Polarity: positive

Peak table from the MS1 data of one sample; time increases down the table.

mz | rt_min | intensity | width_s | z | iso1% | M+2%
663.490 | 15.35 | 3.1e1 | 5 | - | - | -
498.399 | 15.36 | 7.1e1 | 5 | - | - | -
606.591 | 15.36 | 6.8e1 | 3 | 1 | 59 | -
596.617 | 15.36 | 5.8e1 | 4 | - | - | -
650.666 | 15.36 | 5.3e1 | 6 | - | - | -
595.596 | 15.36 | 4.8e1 | 5 | - | - | -
619.448 | 15.36 | 4.6e1 | 5 | - | - | -
499.405 | 15.36 | 4.6e1 | 9 | - | - | -
619.602 | 15.36 | 4.0e1 | 10 | - | - | -
584.494 | 15.37 | 9.5e1 | 11 | 1 | 55 | -
544.494 | 15.37 | 8.1e1 | 4 | - | - | -
464.423 | 15.37 | 7.0e1 | 15 | - | - | -
469.452 | 15.37 | 6.9e1 | 7 | - | - | -
634.630 | 15.37 | 6.2e1 | 8 | - | - | -
650.650 | 15.37 | 5.5e1 | 3 | - | - | -
616.470 | 15.37 | 4.8e1 | 10 | - | - | -
391.286 | 15.37 | 4.4e1 | 5 | - | - | -
513.528 | 15.37 | 3.7e1 | 6 | - | - | -
495.471 | 15.37 | 8.6e1 | 8 | - | - | -
371.104 | 15.37 | 7.5e1 | 6 | - | - | -
602.573 | 15.37 | 6.6e1 | 6 | - | - | -
527.435 | 15.37 | 6.6e1 | 6 | - | - | -
494.814 | 15.37 | 6.2e1 | 13 | - | - | -
593.586 | 15.37 | 5.7e1 | 7 | - | - | -
408.369 | 15.37 | 5.6e1 | 5 | - | - | -
453.419 | 15.37 | 5.2e1 | 6 | - | - | -
565.557 | 15.37 | 5.1e1 | 5 | - | - | -
425.371 | 15.37 | 4.3e1 | 6 | - | - | -
581.593 | 15.37 | 3.8e1 | 4 | - | - | -
568.468 | 15.37 | 3.6e1 | 4 | - | - | -
100.961 | 15.37 | 3.0e1 | 6 | - | - | -
558.503 | 15.38 | 8.2e1 | 25 | - | - | -
535.507 | 15.38 | 7.8e1 | 4 | - | - | -
479.432 | 15.38 | 7.6e1 | 3 | - | - | -
476.424 | 15.38 | 6.8e1 | 22 | - | - | -
554.460 | 15.38 | 5.7e1 | 7 | - | - | -
436.383 | 15.38 | 5.6e1 | 6 | - | - | -
539.540 | 15.38 | 5.0e1 | 5 | - | - | -
559.507 | 15.38 | 5.0e1 | 6 | - | - | -
659.513 | 15.38 | 4.9e1 | 6 | - | - | -
